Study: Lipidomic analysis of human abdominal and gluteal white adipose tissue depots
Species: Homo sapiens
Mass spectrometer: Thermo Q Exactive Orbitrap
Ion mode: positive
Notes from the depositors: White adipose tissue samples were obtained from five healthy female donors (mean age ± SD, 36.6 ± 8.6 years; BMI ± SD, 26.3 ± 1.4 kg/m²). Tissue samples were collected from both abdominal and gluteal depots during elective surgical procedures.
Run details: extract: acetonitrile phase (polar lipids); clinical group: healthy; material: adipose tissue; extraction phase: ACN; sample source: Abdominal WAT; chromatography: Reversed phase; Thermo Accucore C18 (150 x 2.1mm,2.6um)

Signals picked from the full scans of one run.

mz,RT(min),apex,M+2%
504.8602,12.05,9.8e4,-
385.1545,12.05,7.9e4,-
675.5188,12.09,2.1e5,-
670.5637,12.09,2.0e5,-
702.8651,12.09,1.1e5,-
818.5951,12.14,4.9e5,-
751.5456,12.14,3.0e5,-
358.2017,12.14,2.4e5,-
637.9707,12.14,6.7e4,-
696.5799,12.18,1.3e5,-
666.6402,12.18,1.1e5,-
549.4890,12.18,1.1e5,-
388.3426,12.18,9.7e4,-
300.2175,12.18,9.3e4,-
527.4053,12.18,7.8e4,-
257.1903,12.18,6.5e4,-
864.5117,12.23,4.1e5,-
584.5266,12.23,3.9e5,-
744.1720,12.23,3.0e5,56
814.4971,12.23,2.9e5,-
932.4990,12.23,2.1e5,-
453.4428,12.23,2.1e5,-
960.7078,12.23,1.8e5,-
659.2883,12.23,1.7e5,-
352.2466,12.23,1.4e5,-
522.3854,12.23,1.3e5,-
638.5743,12.23,1.2e5,-
558.5108,12.23,1.2e5,-
682.3654,12.23,1.2e5,-
701.5339,12.23,1.1e5,-
831.4867,12.23,1.1e5,-
882.4837,12.23,9.2e4,-
573.4936,12.23,7.9e4,-
710.5953,12.23,7.7e4,-
934.6909,12.27,3.3e5,-
966.6973,12.27,2.7e5,-
537.3574,12.27,1.1e5,-
371.3275,12.27,8.1e4,-
420.3195,12.27,8.0e4,-
432.2815,12.27,7.6e4,-
326.2332,12.27,7.5e4,-
676.5279,12.31,2.5e5,-
464.3749,12.31,1.2e5,-
526.3621,12.36,9.0e4,-
816.6409,12.45,2.1e5,-
732.5905,12.45,1.6e5,-
600.5211,12.50,5.9e5,-
605.4766,12.50,5.3e5,-
796.5858,12.50,3.8e5,-
626.5372,12.50,3.3e5,-
631.4925,12.50,2.6e5,-
621.4513,12.50,1.5e5,-
372.1367,12.50,1.0e5,-
337.2740,12.50,7.9e4,-
359.2053,12.50,7.8e4,-
774.6303,12.54,3.6e5,-
840.5111,12.54,3.6e5,-
908.4994,12.54,1.8e5,-
874.7875,12.54,1.4e5,-
483.3418,12.54,8.2e4,-
296.2308,12.54,7.9e4,-
781.5926,12.54,7.5e4,-
716.5606,12.59,5.8e5,-
833.6517,12.59,5.2e5,-
939.7642,12.59,4.0e5,-
934.8096,12.59,2.1e5,-
324.2175,12.59,1.3e5,-
577.5197,12.59,6.6e4,-
408.2310,12.63,9.7e4,-
500.3958,12.63,6.9e4,-
270.2796,12.63,6.6e4,-
788.5578,12.68,3.3e5,-
772.5879,12.68,1.8e5,-
908.7907,12.68,1.4e5,-
619.4917,12.68,1.2e5,-
659.4833,12.68,9.3e4,-
840.6443,12.68,9.2e4,-
457.2736,12.68,8.3e4,-
683.6032,12.68,7.5e4,-
479.2627,12.68,6.8e4,-
778.5759,12.72,3.9e5,-
964.6784,12.72,3.0e5,-
895.5773,12.72,2.2e5,-
826.5734,12.72,2.1e5,-
946.5750,12.72,2.0e5,-
551.5521,12.72,1.9e5,-
868.5577,12.72,1.7e5,-
1014.5619,12.72,1.3e5,-
614.5365,12.72,1.1e5,-
690.5396,12.72,1.1e5,-
724.6101,12.72,9.3e4,-
689.5345,12.77,1.4e5,-
279.1805,12.77,7.2e4,-
862.7525,12.77,6.6e4,-
776.5575,12.81,4.6e5,-
798.5393,12.81,2.3e5,-
684.5784,12.81,1.6e5,-
315.2537,12.81,7.5e4,-
389.2547,12.81,7.5e4,-
922.2920,12.86,4.5e5,83
799.6404,12.86,1.3e5,-
738.6250,12.90,1.0e5,-
553.3913,12.90,7.5e4,-
716.5603,12.95,5.4e5,-
945.7138,12.95,2.7e5,-
849.6081,12.95,2.0e5,-
609.5942,12.95,1.7e5,-
566.5520,12.95,1.6e5,-
631.5765,12.95,1.4e5,-
712.6102,12.95,1.4e5,-
505.3915,12.95,8.9e4,-
261.0929,12.95,8.0e4,-
728.5177,12.99,2.3e5,-
875.6240,12.99,1.9e5,-
257.1372,12.99,6.1e4,-
521.6586,13.04,1.0e5,-
544.4243,13.04,7.4e4,-
513.4202,13.04,6.4e4,-
371.3275,13.04,6.3e4,-
714.5896,13.08,2.0e5,-
619.4921,13.08,1.4e5,-
391.1078,13.08,7.5e4,-
475.4158,13.12,3.3e5,-
776.6174,13.12,2.4e5,-
259.1910,13.12,7.8e4,-
802.5740,13.17,1.8e5,-
424.8981,13.17,9.1e4,-
764.6420,13.17,7.6e4,-
878.7455,13.17,7.6e4,-
360.1511,13.17,7.0e4,-
615.9589,13.17,6.4e4,-
593.9457,13.17,6.3e4,-
831.6971,13.21,1.4e5,-
821.6526,13.21,9.8e4,-
426.8427,13.21,8.3e4,-
290.8671,13.26,1.1e5,-
504.8606,13.26,1.0e5,-
962.7235,13.30,2.1e5,-
436.8718,13.30,1.4e5,-
494.8309,13.30,6.4e4,-
507.1393,13.35,6.6e4,-
936.7072,13.39,2.9e5,-
772.5449,13.39,1.5e5,-
391.1081,13.39,7.2e4,-
802.6334,13.44,3.0e5,-
846.6237,13.44,2.3e5,-
284.9107,13.44,7.1e4,-
818.1906,13.48,1.4e5,73
358.8546,13.48,9.5e4,-
411.1730,13.48,8.2e4,-
375.3227,13.48,6.6e4,-
257.1370,13.48,6.3e4,-
643.5289,13.53,6.5e5,-
603.5228,13.53,3.8e5,-
698.5941,13.53,1.8e5,-
596.6106,13.53,1.7e5,-
756.6352,13.53,1.5e5,-
306.8524,13.53,6.5e4,-
339.2898,13.58,1.6e5,-
762.6555,13.58,1.0e5,-
358.1513,13.58,6.2e4,-
431.9183,13.58,5.9e4,-
1108.7743,13.62,2.6e5,-
970.7279,13.62,1.6e5,-
341.2328,13.62,8.7e4,-
962.7231,13.67,5.9e5,-
780.5918,13.67,3.7e5,-
842.5275,13.67,1.9e5,-
577.5200,13.67,1.7e5,-
805.6810,13.67,1.0e5,-
640.5859,13.67,9.6e4,-
640.3947,13.67,6.8e4,-
550.4183,13.67,6.5e4,-
457.2738,13.67,6.1e4,-
774.5409,13.71,5.4e5,-
795.6385,13.71,3.0e5,-
821.6524,13.71,2.6e5,-
824.6551,13.71,9.9e4,-
521.9933,13.71,7.5e4,-
796.7403,13.71,6.4e4,-
341.2693,13.71,6.0e4,-
654.5689,13.76,3.1e5,-
717.5653,13.76,8.1e4,-
283.2272,13.76,6.3e4,-
591.4975,13.80,3.3e5,-
365.1062,13.80,3.1e5,-
659.5242,13.80,1.3e5,-
526.3624,13.80,9.6e4,-
371.3277,13.80,5.9e4,-
774.6359,13.85,6.2e5,17
628.5527,13.85,6.1e5,-
633.5085,13.85,3.4e5,-
704.5561,13.85,1.4e5,-
414.1838,13.85,9.4e4,-
998.3114,13.89,2.4e5,-
360.1513,13.89,6.0e4,-
748.6227,13.94,3.0e5,-
903.6561,13.94,1.9e5,-
757.5952,13.94,9.6e4,-
514.8772,13.94,5.9e4,-
481.4743,13.98,3.0e5,-
682.8075,13.98,5.5e4,-
946.7243,14.03,4.9e5,-
646.6154,14.03,2.6e5,-
668.5977,14.03,1.9e5,-
968.7038,14.03,1.5e5,-
378.9013,14.03,6.9e4,-
255.1961,14.03,6.5e4,-
726.6251,14.07,1.3e5,-
920.7128,14.12,6.5e5,-
797.6266,14.12,1.4e5,-
400.1824,14.12,6.0e4,-
375.3229,14.12,6.0e4,-
773.5492,14.12,5.8e4,-
816.6490,14.16,3.8e5,-
792.6733,14.16,1.1e5,-
572.8483,14.16,7.2e4,-
766.6565,14.26,1.5e5,-
459.3033,14.26,6.6e4,-
827.7020,14.30,4.1e5,-
261.0930,14.30,6.9e4,-
774.6018,14.35,1.4e5,-
791.6362,14.35,1.1e5,-
325.2378,14.35,7.8e4,-
725.4701,14.35,7.0e4,-
371.3277,14.35,6.2e4,-
325.2013,14.35,6.0e4,-
877.6396,14.39,5.9e5,-
1160.8644,14.39,2.6e5,-
945.6264,14.39,2.3e5,-
680.5831,14.39,1.9e5,-
701.4110,14.39,1.9e5,-
740.6413,14.39,1.8e5,-
681.4212,14.39,1.4e5,-
894.6310,14.39,1.3e5,-
867.6098,14.39,1.3e5,-
1013.6140,14.39,1.1e5,-
816.5707,14.39,8.8e4,-
363.2284,14.39,7.4e4,-
642.5328,14.39,6.9e4,-
538.5403,14.39,6.8e4,-
627.5404,14.39,6.7e4,-
328.2572,14.39,6.6e4,-
302.2331,14.39,5.7e4,-
620.5994,14.44,4.0e5,-
642.5824,14.44,3.3e5,-
594.5833,14.44,1.6e5,-
363.2940,14.44,7.3e4,-
483.3423,14.44,7.3e4,-
820.7395,14.44,7.2e4,-
475.3113,14.44,6.4e4,-
682.3652,14.44,5.7e4,-
738.6255,14.44,5.7e4,-
553.4609,14.53,5.8e4,-
782.5850,14.57,3.2e5,-
784.6679,14.62,2.5e5,-
765.5577,14.62,2.5e5,-
787.5430,14.62,2.5e5,-
972.7440,14.62,1.3e5,-
483.9824,14.62,1.1e5,-
891.7867,14.62,5.2e4,-
964.7394,14.70,4.1e5,-
593.9452,14.70,6.5e4,-
359.2057,14.70,6.3e4,-
363.3112,14.75,6.3e4,-
267.2324,14.75,6.3e4,-
408.9198,14.79,6.3e4,-
490.3758,14.84,6.1e4,-
1136.8058,14.88,1.7e5,-
385.1789,14.88,1.1e5,-
269.1754,14.88,6.6e4,-
642.5327,14.88,6.0e4,-
267.1592,14.88,5.4e4,-
317.8862,14.93,7.1e4,-
345.2645,14.93,6.2e4,-
360.1512,14.93,6.2e4,-
758.6077,14.97,1.4e5,-
527.4053,14.97,5.6e4,-
828.8118,15.02,6.8e4,-
522.3860,15.02,6.2e4,-
638.6575,15.06,4.7e5,-
640.5888,15.11,1.2e5,-
561.1109,15.11,6.2e4,-
823.6683,15.15,6.4e5,12
661.5396,15.15,1.3e5,-
891.6562,15.15,1.1e5,-
724.9681,15.15,8.9e4,-
558.4374,15.15,6.8e4,-
839.7537,15.15,6.2e4,-
820.7410,15.15,5.7e4,-
341.2693,15.15,5.4e4,-
302.2333,15.20,6.0e4,-
619.5291,15.24,2.3e5,-
357.1477,15.29,3.3e5,-
974.7530,15.29,1.4e5,-
614.5735,15.29,1.2e5,-
521.6585,15.29,8.0e4,-
648.6309,15.33,1.6e5,-
285.2987,15.33,5.9e4,-
841.7214,15.37,8.7e4,-
369.2642,15.37,6.1e4,-
948.7445,15.42,2.8e5,-
708.6152,15.42,1.3e5,-
713.5716,15.42,9.3e4,-
557.4461,15.42,6.1e4,-
486.3801,15.42,5.6e4,-
724.6105,15.46,6.7e4,-
267.1593,15.46,5.1e4,-
490.3757,15.51,6.0e4,-
499.9061,15.51,5.2e4,-
682.5998,15.55,3.1e5,-
757.6121,15.55,2.0e5,-
537.5730,15.55,1.8e5,-
687.5551,15.55,1.7e5,-
642.5335,15.55,6.1e4,-
526.3624,15.60,7.7e4,-
271.1902,15.60,6.0e4,-
773.6259,15.64,9.8e4,-
372.0668,15.64,5.7e4,-
372.1670,15.64,5.6e4,-
768.6721,15.69,7.2e4,-
328.0122,15.69,6.2e4,-
656.5837,15.73,3.5e5,-
787.5399,15.73,2.4e5,-
782.5854,15.73,2.1e5,-
281.2119,15.73,6.0e4,-
648.6309,15.78,3.1e5,-
622.6149,15.78,2.6e5,-
670.6141,15.78,2.5e5,-
644.5968,15.78,2.2e5,-
905.6703,15.78,1.6e5,-
973.6583,15.78,7.9e4,-
888.7666,15.78,6.0e4,-
326.2332,15.83,7.0e4,-
365.2783,15.83,6.0e4,-
812.7006,15.87,1.2e5,-
293.1739,15.87,5.9e4,-
752.6416,15.87,5.6e4,-
453.3991,15.91,6.4e4,-
687.2034,15.91,6.1e4,-
908.7920,15.91,6.1e4,-
616.0516,15.91,6.0e4,-
374.0638,15.91,6.0e4,-
267.2324,15.91,5.7e4,-
340.3944,15.91,5.2e4,-
251.1643,15.91,5.0e4,-
879.8212,15.96,6.9e4,-
257.1001,15.96,6.0e4,-
261.0929,15.96,5.9e4,-
598.5066,15.96,5.0e4,-
665.4620,16.00,6.3e4,-
561.1109,16.00,5.9e4,-
284.9620,16.00,5.6e4,-
476.3306,16.05,6.8e4,-
483.6479,16.09,1.1e5,-
475.3110,16.09,5.0e4,-
829.7179,16.14,2.9e5,-
880.7608,16.14,9.1e4,-
345.2644,16.14,6.5e4,-
616.3860,16.14,5.9e4,-
427.2465,16.14,5.0e4,-
356.9104,16.18,6.1e4,-
383.3164,16.18,5.7e4,-
980.2804,16.22,5.3e5,83
500.3959,16.27,6.2e4,-
598.5071,16.31,4.9e4,-
359.2056,16.36,5.8e4,-
474.9416,16.36,5.5e4,-
415.1067,16.40,5.2e4,-
280.2357,16.45,7.3e4,-
464.8955,16.45,6.9e4,-
269.1754,16.45,6.1e4,-
640.5887,16.45,5.3e4,-
684.6147,16.49,1.7e5,-
317.8862,16.49,5.4e4,-
736.6463,16.53,1.3e5,-
741.6033,16.53,1.0e5,-
689.5708,16.53,9.5e4,-
490.3761,16.53,5.5e4,-
710.6308,16.62,1.9e5,-
647.5597,16.62,1.5e5,-
715.5866,16.62,1.2e5,-
592.5426,16.62,6.1e4,-
916.7983,16.62,6.0e4,-
315.1792,16.62,4.8e4,-
890.7820,16.67,1.6e5,-
895.7386,16.67,7.8e4,-
881.7632,16.71,5.4e4,-
538.3992,16.76,5.4e4,-
615.4872,16.80,5.9e4,-
267.1591,16.80,5.4e4,-
358.1511,16.84,7.4e4,-
724.9677,16.84,6.9e4,-
371.3276,16.84,6.1e4,-
360.1513,16.84,5.9e4,-
585.5298,16.84,5.7e4,-
317.1155,16.89,8.7e4,-
461.3657,16.89,6.4e4,-
252.0507,16.89,5.9e4,-
374.0639,16.89,5.6e4,-
